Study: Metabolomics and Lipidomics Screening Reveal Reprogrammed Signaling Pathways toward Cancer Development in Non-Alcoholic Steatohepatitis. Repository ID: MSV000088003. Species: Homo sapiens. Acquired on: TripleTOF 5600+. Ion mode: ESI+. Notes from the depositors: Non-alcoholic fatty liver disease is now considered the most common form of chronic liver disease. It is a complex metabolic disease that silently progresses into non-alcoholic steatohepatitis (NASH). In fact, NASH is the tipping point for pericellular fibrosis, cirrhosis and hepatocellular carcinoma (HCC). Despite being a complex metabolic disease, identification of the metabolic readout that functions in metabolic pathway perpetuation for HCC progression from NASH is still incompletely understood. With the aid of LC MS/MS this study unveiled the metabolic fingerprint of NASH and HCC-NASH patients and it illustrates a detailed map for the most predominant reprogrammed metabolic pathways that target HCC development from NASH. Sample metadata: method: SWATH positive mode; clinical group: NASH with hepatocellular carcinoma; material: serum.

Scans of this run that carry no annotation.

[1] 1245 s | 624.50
Vs (over 50%): 355.0696 / 603.4125 / 605.4211 / 607.4358 / 609.4600 / 610.1837 / 611.1862 / 611.3171 / 612.3165 / 613.3295 / 617.3859 / 619.4097 / 621.4086
S (15 to 50%): 601.3932 / 604.4245 / 606.4146 / 612.1832 / 620.4185

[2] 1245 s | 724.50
Vs (over 50%): 184.0722 / 701.5574 / 702.5626
S (15 to 50%): 703.5643 / 714.5270
M (4 to 15%): 185.0739 / 664.4623 / 680.4456 / 681.4387 / 704.5663 / 707.4767 / 708.4731 / 711.4855 / 712.4916 / 713.4893 / 715.5336 / 716.5057
W (up to 4%): 719.4997

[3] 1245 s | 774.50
Vs (over 50%): 184.0741 / 758.5695
S (15 to 50%): 756.5545 / 757.5543 / 759.5737 / 760.5768 / 770.5149
M (4 to 15%): 185.0770 / 751.5221 / 752.5115 / 754.5471 / 761.5939 / 766.5402 / 767.5152 / 768.5064 / 769.5325 / 771.5279 / 772.5204

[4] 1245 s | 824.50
Vs (over 50%): 806.5752 / 807.5743 / 820.5268 / 821.5306
S (15 to 50%): 184.0739 / 761.4513 / 804.5554 / 805.5460 / 808.5778 / 809.5930 / 811.5106 / 813.5562 / 814.5526 / 818.5188 / 819.5182 / 822.5283
M (4 to 15%): 802.5319 / 812.5334

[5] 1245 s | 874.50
Vs (over 50%): 599.4999 / 855.5385 / 856.5508 / 857.5537
S (15 to 50%): 489.3542 / 505.3189 / 603.5338 / 604.5455 / 852.5385 / 854.5704 / 858.5301 / 859.5122 / 861.5006 / 862.5493 / 866.5381 / 869.5079 / 870.5480 / 871.5579

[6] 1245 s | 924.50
Vs (over 50%): 489.3515 / 511.3349 / 525.2905 / 527.3074 / 543.2808 / 545.2996 / 627.5236 / 900.5754 / 902.5660 / 909.5967 / 911.5406 / 911.6293 / 913.4935 / 914.5997 / 920.6901 / 921.6380 / 922.0154
S (15 to 50%): 922.7062

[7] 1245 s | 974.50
Vs (over 50%): 489.3501 / 505.3235 / 527.3053
S (15 to 50%): 485.3332 / 487.3423 / 503.3149 / 506.3304 / 507.3633 / 509.3784 / 525.2928 / 529.3345 / 531.3580 / 543.2849 / 547.3285 / 951.6085 / 955.5659 / 960.6071 / 971.6583

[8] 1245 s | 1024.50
Vs (over 50%): 541.2721 / 543.2787 / 547.3336 / 1007.6404
S (15 to 50%): 505.3299 / 527.3168 / 545.3212 / 567.2943 / 575.3783 / 1010.6503 / 1011.5344 / 1013.6991 / 1014.6744 / 1015.6564 / 1017.6441 / 1019.6880 / 1020.6224 / 1021.6868

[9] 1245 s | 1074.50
Vs (over 50%): 571.3452 / 611.3118 / 1054.7305 / 1055.6644 / 1056.7317 / 1057.5035 / 1057.6467 / 1058.6624 / 1062.6736 / 1064.7644 / 1067.6090
S (15 to 50%): 569.3100 / 574.3555 / 585.2958 / 1053.6906 / 1054.5927 / 1056.4561 / 1059.6683

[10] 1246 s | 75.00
Vs (over 50%): 59.0482
M (4 to 15%): 51.0243 / 53.0018 / 53.0387 / 55.0526 / 58.0316 / 60.0497 / 61.0270 / 69.0436 / 70.0639

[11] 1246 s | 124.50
Vs (over 50%): 59.0493 / 118.0861
S (15 to 50%): 58.0652 / 59.0739 / 65.0391 / 72.0801 / 73.0661 / 77.0379 / 121.0275 / 122.0953
M (4 to 15%): 67.0537 / 70.0650 / 91.0557 / 93.0581 / 107.0780 / 108.0795 / 109.0095 / 119.0861

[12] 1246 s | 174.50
Vs (over 50%): 158.1521
S (15 to 50%): 102.0901 / 135.0431 / 149.0218
M (4 to 15%): 69.0689 / 107.0462 / 133.0653 / 135.1044 / 149.1134 / 150.1265 / 156.0882 / 158.0998 / 159.1540 / 162.1117 / 163.0361 / 163.1231 / 170.0903 / 171.1023

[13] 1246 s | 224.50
Vs (over 50%): 149.0236 / 205.1572
S (15 to 50%): 55.0541 / 69.0686 / 93.0693 / 121.0990 / 131.0855 / 133.0995 / 135.1170 / 141.0037 / 145.1023 / 155.0737 / 159.0670 / 206.1633 / 217.1075 / 219.1753 / 220.1840
M (4 to 15%): 81.0694

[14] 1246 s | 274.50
Vs (over 50%): 149.0235
M (4 to 15%): 57.0692 / 81.0695 / 121.0296 / 150.0256 / 205.0855 / 256.2981 / 270.2826
W (up to 4%): 95.0844 / 107.0684 / 263.2344

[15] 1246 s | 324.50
Vs (over 50%): 111.1177 / 199.1706 / 304.3012 / 319.2858
S (15 to 50%): 57.0707 / 69.0706 / 121.1034 / 133.0943 / 147.0816 / 151.0976 / 189.1665 / 287.2258 / 289.2659 / 309.2133 / 313.2186 / 317.1213 / 320.2932 / 321.2410

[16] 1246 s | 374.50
Vs (over 50%): 357.2813 / 363.3111 / 370.3324
S (15 to 50%): 106.0847 / 133.0927 / 149.0223 / 195.1252 / 201.1472 / 277.2177 / 315.2658 / 333.2794 / 339.2663 / 347.2928 / 352.3188 / 358.2823 / 359.2908 / 360.3609 / 371.3304

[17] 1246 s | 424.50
Vs (over 50%): 185.0816 / 357.2796 / 375.2914 / 389.3407 / 401.2964 / 403.3510 / 407.3418 / 415.2834 / 419.3182
S (15 to 50%): 315.2675 / 333.2765 / 359.2959 / 377.3034 / 383.2953 / 387.3190 / 393.3001 / 413.3286 / 415.3569

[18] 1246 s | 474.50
Vs (over 50%): 279.2322 / 403.3579 / 431.3518
S (15 to 50%): 281.2467 / 317.2538 / 404.3631 / 405.3548 / 413.3410 / 415.3564 / 429.3361 / 432.3567 / 433.3629 / 447.3477 / 449.3619 / 455.3543 / 463.3403 / 465.3566 / 467.3719

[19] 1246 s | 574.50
Vs (over 50%): 557.3696
S (15 to 50%): 517.3894 / 519.4028 / 535.4009 / 550.6317 / 551.3738 / 555.3556 / 558.3727 / 559.3925 / 560.3929 / 561.4075 / 563.3192 / 565.3465 / 571.3401 / 572.3455
M (4 to 15%): 521.4155 / 553.3299 / 553.4099

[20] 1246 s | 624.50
Vs (over 50%): 603.4079 / 607.3954 / 610.1818 / 611.3172 / 619.4029
S (15 to 50%): 355.0673 / 601.4061 / 604.4152 / 605.4213 / 609.3029 / 609.4621 / 611.1858 / 612.3192 / 613.3172 / 615.3423 / 615.4433 / 617.3829 / 621.3989

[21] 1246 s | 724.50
Vs (over 50%): 184.0732 / 701.5582 / 702.5615
S (15 to 50%): 703.5645 / 714.5337
M (4 to 15%): 185.0777 / 664.4697 / 680.4385 / 704.5686 / 706.5437 / 711.4782 / 713.4996 / 715.5239 / 722.4885
W (up to 4%): 701.4125 / 712.5110 / 716.5118

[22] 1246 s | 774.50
Vs (over 50%): 184.0733 / 758.5742
S (15 to 50%): 756.5518 / 757.5669 / 759.5723 / 760.5807
M (4 to 15%): 185.0765 / 752.5489 / 758.2242 / 760.2125 / 761.6015 / 762.5705 / 764.5405 / 765.5429 / 767.5121 / 768.5456 / 770.5131 / 771.5296

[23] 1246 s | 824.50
Vs (over 50%): 806.5722 / 820.5302
S (15 to 50%): 184.0741 / 761.4505 / 804.5490 / 805.5524 / 807.5735 / 808.5812 / 809.5748 / 811.5161 / 814.5550 / 818.5172 / 821.5281 / 822.5284
M (4 to 15%): 812.5339 / 813.5247 / 816.5644 / 819.5222

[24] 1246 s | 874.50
Vs (over 50%): 853.5274 / 855.5351 / 856.5416 / 857.5538 / 859.5253 / 870.5489 / 871.5468
S (15 to 50%): 599.5015 / 600.5065 / 603.5280 / 851.5220 / 852.5753 / 854.5029 / 862.5553 / 863.5407 / 864.5652 / 871.0549 / 872.5523

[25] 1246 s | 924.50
Vs (over 50%): 489.3574 / 525.2985 / 527.3113 / 900.5801 / 901.5325 / 909.5906 / 916.5387 / 921.5490 / 922.6716
S (15 to 50%): 487.3377 / 505.3241 / 541.2620 / 545.2968 / 627.5296 / 906.5309 / 908.5392 / 914.6223 / 922.5573

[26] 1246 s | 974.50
Vs (over 50%): 489.3541 / 505.3287 / 527.3119
S (15 to 50%): 487.3356 / 490.3559 / 503.3179 / 506.3401 / 507.3658 / 509.3734 / 513.3554 / 523.3340 / 525.2967 / 529.3279 / 531.3574 / 951.5197 / 959.5444 / 963.6791 / 971.5570

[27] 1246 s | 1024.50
Vs (over 50%): 527.3185 / 541.2757 / 543.2919 / 545.3283 / 547.3445 / 567.2766 / 1007.6493 / 1010.6581 / 1013.6870
S (15 to 50%): 529.3323 / 546.3399 / 564.3224 / 569.3051 / 1004.6477 / 1005.6510 / 1009.6332 / 1011.6969 / 1015.6581

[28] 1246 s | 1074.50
Vs (over 50%): 543.2853 / 611.3162 / 1053.6545 / 1057.7076 / 1060.6941 / 1061.6888 / 1063.6115 / 1064.6016 / 1067.5055 / 1072.5925
S (15 to 50%): 565.2676 / 595.3295 / 1056.6721 / 1058.7330 / 1059.6763 / 1065.7106 / 1067.7122 / 1070.5760

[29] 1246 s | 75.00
Vs (over 50%): 59.0492
S (15 to 50%): 69.0442
M (4 to 15%): 53.0015 / 53.0395 / 55.0554 / 56.0493 / 60.0517 / 61.0374 / 70.0650
W (up to 4%): 58.0285 / 61.0267 / 65.0379

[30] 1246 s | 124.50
Vs (over 50%): 58.0646 / 59.0486 / 118.0843
S (15 to 50%): 59.0723 / 65.0369 / 72.0786 / 73.0632 / 91.0527 / 107.0726 / 108.0759 / 121.0261
M (4 to 15%): 55.0529 / 60.0476 / 77.0380 / 79.0543 / 93.0321 / 114.0877 / 121.0955
